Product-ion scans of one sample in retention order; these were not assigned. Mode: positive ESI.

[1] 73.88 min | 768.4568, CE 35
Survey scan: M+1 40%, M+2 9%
TALL	221.0377 / 251.2170 / 253.0993 / 278.8385 / 323.0311 / 401.4535 / 488.1165 / 534.5921 / 567.1353 / 607.4550 / 646.6460 / 654.3925 / 678.2631 / 734.2567 / 752.2267
MEDIUM	234.9175 / 295.7900 / 296.8361 / 309.1624 / 327.0196 / 337.1194 / 338.9863 / 386.2313 / 419.3777 / 433.2839 / 436.2332 / 491.2759 / 537.9162 / 580.9494 / 595.6572 / 610.7700 / 635.2393 / 692.5770 / 717.1357 / 725.9804 / 754.6050

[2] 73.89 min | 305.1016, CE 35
TALL	202.9381

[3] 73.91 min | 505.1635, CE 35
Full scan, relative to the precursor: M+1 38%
TALL	185.0440 / 253.0205 / 254.0937 / 255.0471 / 300.8090 / 308.0741 / 398.2003 / 416.9238 / 470.8299 / 474.2681 / 487.5232 / 488.3165 / 489.0659 / 489.8062
MEDIUM	153.0056 / 223.1146 / 230.0575 / 297.1989 / 302.0973 / 309.3837 / 316.2576 / 336.0577 / 340.3181 / 353.0743 / 358.4189 / 363.9734 / 372.1761 / 414.2664 / 430.4488 / 444.3148 / 445.2551 / 448.0860 / 460.7102 / 477.3260 / 497.2618
SHORT	346.1866

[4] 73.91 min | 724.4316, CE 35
TALL	235.1946 / 251.0875 / 262.9867 / 278.9785 / 294.9805 / 321.0245 / 366.9815
MEDIUM	207.0401 / 219.2435 / 261.1493 / 271.3106 / 323.1635 / 350.6669 / 365.1511 / 411.2603 / 412.8497 / 428.2517 / 431.0359 / 454.8987 / 456.7361 / 480.0029 / 533.5162 / 534.3951 / 597.7476 / 614.7177 / 618.0753 / 620.7249 / 648.1702 / 661.6660 / 689.0268 / 696.2012 / 706.4645 / 707.2004
SHORT	306.9609 / 516.2173 / 621.6340

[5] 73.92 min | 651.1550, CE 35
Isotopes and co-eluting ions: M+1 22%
TALL	271.0417 / 272.1105 / 520.1138
MEDIUM	519.0830
SHORT	379.2580 / 433.8104 / 502.2805 / 566.1127 / 634.4162

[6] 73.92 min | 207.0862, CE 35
TALL	133.0643 / 151.0790 / 189.0482
MEDIUM	89.0012 / 128.8816 / 145.0465 / 147.0794 / 176.0419 / 177.1217 / 179.0649
SHORT	68.9363 / 91.0163 / 108.8753 / 111.0197 / 149.0033 / 161.0369 / 163.0137 / 165.0592 / 165.9899 / 174.8838 / 191.0500

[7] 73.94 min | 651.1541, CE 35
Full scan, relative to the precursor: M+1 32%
TALL	271.0851 / 519.1255
SHORT	433.0730 / 475.1326 / 565.0891

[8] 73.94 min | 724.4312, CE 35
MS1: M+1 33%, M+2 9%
TALL	234.9132 / 250.9661 / 263.0894 / 278.8994 / 322.9555 / 411.0002 / 688.8454 / 706.3777 / 707.0651
MEDIUM	202.9940 / 219.0047 / 280.8099 / 294.8933 / 307.1813 / 309.1286 / 320.9146 / 339.0048 / 359.3820 / 366.8107 / 367.4327 / 369.1666 / 378.3974 / 381.1600 / 390.3532 / 396.0433 / 439.0989 / 453.2188 / 497.2750 / 574.9929 / 594.4010 / 599.0346 / 646.9490 / 660.3427 / 672.8698 / 678.5469 / 688.1163

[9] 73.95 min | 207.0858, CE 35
TALL	133.0118 / 151.0549 / 188.9966
MEDIUM	89.0138 / 128.9848 / 145.0294 / 146.9204 / 176.0674 / 179.1228
SHORT	68.8809 / 82.9030 / 108.9629 / 111.0039 / 122.9502 / 149.1414 / 161.0421 / 162.9817 / 164.9984 / 171.0836 / 175.0138 / 177.0348 / 192.1048

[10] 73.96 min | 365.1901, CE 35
TALL	122.9488 / 243.1818
MEDIUM	275.2355 / 347.3683
SHORT	203.0860 / 237.1414 / 305.2213 / 307.3072 / 337.2637 / 346.6674

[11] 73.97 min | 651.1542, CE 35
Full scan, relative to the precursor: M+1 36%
TALL	271.0696 / 519.1351
SHORT	433.1736 / 565.1729

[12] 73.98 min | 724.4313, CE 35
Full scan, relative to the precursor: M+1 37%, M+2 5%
TALL	234.8019 / 251.1805 / 262.9724 / 264.0101 / 278.8689 / 323.2930 / 367.0792 / 411.0045 / 665.4100 / 689.2519 / 707.2733
MEDIUM	207.0978 / 220.0621 / 235.9098 / 252.1866 / 271.0808 / 279.8381 / 321.2516 / 338.4161 / 339.3542 / 350.7747 / 368.1057 / 369.0184 / 395.0738 / 421.3428 / 437.3962 / 500.0739 / 553.4896 / 599.0046 / 609.3124 / 621.5339 / 681.2289 / 687.8704 / 690.1146 / 715.9193
SHORT	480.1312

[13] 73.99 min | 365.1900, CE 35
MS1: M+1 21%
TALL	122.8897 / 243.0848
MEDIUM	275.2498 / 347.1652
SHORT	203.0857 / 277.2859 / 307.2124 / 319.2083

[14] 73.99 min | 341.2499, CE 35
TALL	323.2039
SHORT	121.0159 / 305.0978

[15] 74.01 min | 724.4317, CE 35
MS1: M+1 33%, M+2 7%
TALL	219.0320 / 234.8714 / 251.1056 / 252.0823 / 263.1181 / 278.9796 / 324.2610 / 366.8816 / 411.0228 / 455.0848 / 499.0824 / 688.4537 / 689.3856
MEDIUM	207.0077 / 208.0839 / 219.9952 / 221.0758 / 235.8641 / 264.1926 / 280.3275 / 281.2112 / 289.2546 / 294.9905 / 307.2808 / 322.6917 / 350.9511 / 368.2341 / 412.0164 / 525.3848 / 547.0533 / 557.1462 / 599.6710 / 618.2115 / 671.2442 / 690.1419 / 707.1273

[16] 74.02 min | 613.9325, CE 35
TALL	353.2792 / 381.3359 / 411.2146 / 439.6501 / 541.0351 / 553.1852 / 555.2634 / 567.9825 / 577.2283 / 595.3066 / 596.4481
MEDIUM	254.2532 / 267.0446 / 293.0799 / 295.1249 / 305.2899 / 322.1663 / 360.9789 / 367.1775 / 369.2236 / 377.0109 / 385.2313 / 388.2349 / 432.6621 / 435.4040 / 449.1486 / 455.2772 / 462.9520 / 497.5244 / 499.0867 / 537.1187 / 539.1505 / 550.3032 / 579.1498 / 581.7742 / 599.2518

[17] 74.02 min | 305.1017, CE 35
TALL	203.0292

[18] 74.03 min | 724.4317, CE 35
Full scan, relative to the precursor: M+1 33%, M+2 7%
TALL	251.0922 / 252.0741 / 252.9000 / 263.1953 / 264.0793 / 264.9835 / 279.1407 / 363.1429 / 383.4101 / 395.4786 / 411.2117 / 412.9978 / 441.3304 / 592.2841 / 689.3940 / 690.9290 / 707.0597
MEDIUM	208.1611 / 220.1802 / 340.0782 / 352.9890 / 367.2228 / 373.2207 / 401.1904 / 414.2920 / 427.9354 / 428.6524 / 473.9299 / 575.1954 / 600.9946 / 618.4581 / 647.3053 / 680.3697 / 687.8834 / 707.9471 / 708.7981

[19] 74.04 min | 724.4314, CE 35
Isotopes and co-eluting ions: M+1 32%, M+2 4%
TALL	209.1779 / 234.9588 / 251.1435 / 263.2971 / 264.0191 / 290.9263 / 309.1724 / 323.1266 / 324.0424 / 352.8915 / 411.2275 / 426.5084 / 500.9637 / 569.3475 / 578.4981 / 638.3329 / 654.0504 / 689.7639 / 691.0076
MEDIUM	218.9443 / 221.2136 / 237.9798 / 252.0810 / 253.3141 / 278.7106 / 282.9888 / 293.1964 / 352.0175 / 355.6660 / 367.9106 / 396.1404 / 399.3008 / 470.2484 / 551.6036 / 645.0057 / 708.3389

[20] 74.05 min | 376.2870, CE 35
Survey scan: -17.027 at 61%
TALL	358.2791 / 359.2411
MEDIUM	168.8682 / 183.1562 / 264.1769 / 311.2268 / 313.1296 / 314.3282 / 319.2952 / 324.8743 / 341.4075 / 348.3217
SHORT	112.9949 / 120.9400 / 123.0735 / 133.1428 / 136.1768 / 148.9382 / 166.9314 / 173.9481 / 196.1836 / 199.1418 / 201.0338 / 204.1295 / 209.9819 / 226.1342 / 231.2800 / 270.9442 / 278.2831 / 279.2251 / 287.8241 / 300.0388 / 309.0862 / 312.2092 / 327.0578 / 349.3962

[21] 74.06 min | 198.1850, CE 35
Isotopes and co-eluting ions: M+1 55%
TALL	68.9766 / 81.0004 / 93.0233 / 94.9582 / 96.9706 / 106.9208 / 111.0709 / 121.0017
MEDIUM	67.0749 / 70.9713 / 79.0282 / 85.9783 / 99.9980 / 109.0926 / 114.0265 / 125.0677 / 128.0945 / 134.9080 / 139.0270 / 163.1127 / 180.0718
SHORT	71.9755 / 83.9332 / 84.9285 / 88.0811 / 110.0831 / 123.0351 / 123.9841 / 137.1155 / 138.1371 / 142.1222 / 170.0547 / 176.8855 / 181.1243

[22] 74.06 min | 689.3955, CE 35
TALL	309.1577 / 343.2657 / 369.3705 / 464.7454 / 474.3637 / 499.4309 / 589.7277 / 601.9529 / 643.2949 / 645.2078 / 657.5580 / 671.0777
MEDIUM	213.2414 / 223.1926 / 251.2398 / 335.0036 / 419.1374 / 445.1891 / 451.3207 / 485.2878 / 491.4178 / 510.2313 / 533.3547 / 553.6192 / 557.1917 / 585.7355 / 588.3582 / 615.2805 / 628.4432 / 631.7936 / 641.1410 / 653.4460 / 655.0440 / 660.3168 / 672.0491 / 673.4086

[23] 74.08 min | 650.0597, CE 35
TALL	501.0341 / 574.3510 / 591.0988 / 592.2608 / 631.1608 / 631.8727 / 632.5888
MEDIUM	211.8595 / 298.9519 / 307.3009 / 311.1230 / 353.1658 / 355.2358 / 362.2011 / 364.9781 / 368.9301 / 381.0380 / 385.3614 / 415.4984 / 427.4242 / 450.3806 / 459.3983 / 469.5010 / 483.0710 / 483.8927 / 492.1295 / 517.1440 / 519.5844 / 549.5833 / 561.2561 / 571.3698 / 572.5782 / 573.3799 / 575.2709 / 585.4103 / 617.1308

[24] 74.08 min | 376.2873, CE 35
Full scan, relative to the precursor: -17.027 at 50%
TALL	340.2683 / 341.0795 / 358.1375 / 359.1630
MEDIUM	138.8981 / 140.9545 / 159.1312 / 179.9685 / 188.1597 / 191.0237 / 206.9262 / 222.2040 / 225.1078 / 281.1982 / 331.2230 / 332.3048 / 333.0466 / 334.9417 / 345.4191 / 348.9737
SHORT	123.0187 / 143.1676 / 168.9158 / 183.0834 / 192.8583 / 199.1009 / 213.1387 / 215.1940 / 242.9648 / 289.1270 / 297.0343 / 316.0693 / 317.1926 / 318.3646 / 319.3771 / 327.2033

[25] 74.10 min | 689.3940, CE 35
TALL	307.1045 / 439.2845 / 512.9805 / 644.8484 / 671.2741
MEDIUM	250.9339 / 329.3319 / 336.0195 / 361.9015 / 367.2696 / 381.3962 / 387.0145 / 389.1074 / 395.3165 / 401.3553 / 419.2958 / 440.9857 / 453.4796 / 468.1196 / 518.5695 / 524.2003 / 551.6237 / 558.7485 / 594.6317 / 598.2426 / 603.2573 / 634.9061 / 639.3528 / 643.3707 / 651.4337 / 653.1448 / 658.2259 / 662.3909 / 680.3595
SHORT	618.6268 / 636.0198

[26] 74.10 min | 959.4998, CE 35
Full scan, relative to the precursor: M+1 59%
TALL	797.3093
SHORT	675.3842 / 707.3177 / 779.3091 / 821.4998 / 905.4401 / 923.4692

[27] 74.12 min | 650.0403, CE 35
TALL	311.1407 / 315.0215 / 371.3089 / 403.1729 / 477.3813 / 583.9797 / 605.7536 / 606.7228 / 618.0460 / 631.4263
MEDIUM	239.1794 / 271.0289 / 288.9966 / 309.2157 / 319.9328 / 323.0583 / 338.9309 / 355.1686 / 373.3926 / 388.2783 / 397.3921 / 415.3860 / 479.3032 / 488.2023 / 503.3621 / 517.5435 / 519.4056 / 533.5507 / 539.3170 / 561.5911 / 578.5654 / 585.4291 / 589.4663 / 590.1347 / 591.4250 / 617.2795

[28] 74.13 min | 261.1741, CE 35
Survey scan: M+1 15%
TALL	145.0196 / 146.0690 / 162.9763 / 164.0203 / 206.0226 / 244.1187 / 247.0328
MEDIUM	202.1058 / 243.2592
SHORT	203.1588

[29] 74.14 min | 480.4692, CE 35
TALL	423.1114 / 462.3935 / 463.2229
MEDIUM	170.8778 / 252.0529 / 294.3265 / 307.2454 / 347.1772 / 379.3153 / 381.2542 / 382.3972 / 406.6648 / 407.3074 / 419.2618 / 420.2134 / 421.1499 / 430.8993 / 434.3499 / 437.2499 / 438.1067 / 445.0740 / 452.3935
SHORT	223.0490 / 233.1678 / 255.2234 / 263.2177 / 271.1825 / 283.1691 / 292.3605 / 333.3302 / 336.2000 / 347.9273 / 354.0233 / 395.2024 / 403.8040 / 435.3123

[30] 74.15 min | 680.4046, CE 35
TALL	206.9399 / 219.0506 / 235.0555 / 251.0280 / 262.9587 / 279.0803 / 321.0920 / 322.9382 / 353.0736 / 367.0333 / 455.2408 / 643.8978 / 645.0410 / 662.1717
MEDIUM	191.1616 / 231.2589 / 244.9783 / 275.0321 / 276.9598 / 295.0084 / 309.2114 / 365.1893 / 410.9839 / 430.2750 / 454.3802 / 457.2920 / 482.4261 / 513.0804 / 566.2744 / 591.2267 / 606.0570 / 621.3993 / 622.9623 / 624.6416 / 631.0422
SHORT	399.0342

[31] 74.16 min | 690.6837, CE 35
TALL	305.1907 / 307.1573 / 511.4167 / 558.0150 / 565.4932 / 611.6066 / 616.4457 / 632.2796 / 644.1351 / 646.0856 / 654.4798 / 655.9194 / 672.4124
MEDIUM	205.9908 / 221.1613 / 255.0331 / 261.1695 / 311.3151 / 325.3232 / 362.2448 / 386.3846 / 389.4247 / 420.4052 / 433.0706 / 496.3765 / 499.4161 / 567.5052 / 574.7204 / 586.5278 / 597.6907 / 601.3367 / 619.4185 / 623.2313 / 660.4624 / 661.6772 / 673.3296

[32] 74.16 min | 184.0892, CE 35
TALL	148.0065 / 166.0520
SHORT	69.9871 / 129.9525 / 138.1683 / 139.9426 / 141.9474 / 143.0120

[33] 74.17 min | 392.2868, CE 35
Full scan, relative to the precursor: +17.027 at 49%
TALL	149.0170
MEDIUM	149.9868 / 166.8858 / 278.9103 / 279.8162 / 336.0496 / 356.8792 / 374.3057
SHORT	208.2573 / 248.1136 / 258.2133 / 260.1091 / 261.0299 / 303.2974 / 316.2139 / 320.3517 / 330.1798 / 343.3312 / 349.3445 / 351.2088 / 363.2582 / 364.4163 / 368.8177 / 375.1783 / 383.2950

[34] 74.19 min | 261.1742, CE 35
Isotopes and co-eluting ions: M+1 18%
TALL	144.9721 / 162.9669 / 243.1191

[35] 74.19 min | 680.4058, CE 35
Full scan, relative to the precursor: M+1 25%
TALL	207.0097 / 219.0674 / 234.8528 / 251.1002 / 262.9960 / 278.8560 / 323.0074 / 366.9626 / 410.8702 / 624.2789 / 644.9089
MEDIUM	225.1649 / 294.9377 / 324.9978 / 339.0249 / 350.8846 / 368.9218 / 382.9706 / 385.4651 / 454.9763 / 554.4514 / 573.0265 / 644.2045 / 662.1033 / 663.1997 / 667.0571
SHORT	236.9008 / 272.0268 / 321.2302 / 456.6513 / 459.3218 / 482.0289 / 482.8696 / 602.8426 / 606.3629 / 620.2541

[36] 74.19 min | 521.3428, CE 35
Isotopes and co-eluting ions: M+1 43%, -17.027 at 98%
TALL	261.1041 / 503.2613
MEDIUM	273.0776
SHORT	149.1061 / 156.9315 / 243.2709 / 253.1402 / 267.3090 / 269.0891 / 270.1078 / 275.0633 / 283.2512 / 285.1319 / 286.1838 / 298.9725 / 312.8203 / 345.2133 / 352.3088 / 357.3755 / 358.7568 / 421.3051 / 430.9932 / 433.2578 / 435.2288 / 440.5386 / 445.2302 / 447.4504 / 459.3484 / 461.0786 / 503.9638

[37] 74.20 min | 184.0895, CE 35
TALL	148.0245 / 166.0751
MEDIUM	142.9254
SHORT	123.9834 / 129.9115 / 138.0164 / 138.9509 / 156.1318

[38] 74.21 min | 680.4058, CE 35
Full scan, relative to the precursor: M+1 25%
TALL	301.1321 / 549.1549
MEDIUM	251.0742 / 279.0654 / 645.0599
SHORT	206.9161 / 218.9948 / 235.1219 / 237.0592 / 252.0332 / 258.0046 / 263.0175 / 264.1057 / 279.7174 / 286.0958 / 294.9254 / 306.7612 / 307.7703 / 323.0042 / 323.9416 / 338.9947 / 366.2315 / 367.0360 / 368.2128 / 378.2101 / 379.2962 / 410.9028 / 411.9901 / 433.4277 / 456.0309 / 505.1518 / 595.1453 / 646.1020 / 662.7676 / 663.4066

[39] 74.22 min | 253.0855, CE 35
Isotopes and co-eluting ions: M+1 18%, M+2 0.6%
TALL	151.0345
MEDIUM	128.9505 / 238.1404
SHORT	151.9806 / 167.0414 / 197.0870 / 206.9839 / 225.0662 / 235.0995 / 239.1348

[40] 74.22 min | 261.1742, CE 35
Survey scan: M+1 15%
TALL	144.9877 / 162.9488 / 243.0716

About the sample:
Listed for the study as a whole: Petroselinum crispum, blank sample
Mass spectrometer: LTQ-FT (Thermo Fisher Scientific)
Sample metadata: treatment: greenhouse grown, 15N labeled; tissue: shoot; cultivar: Paramount
Dataset: LC-MS analysis of parsley
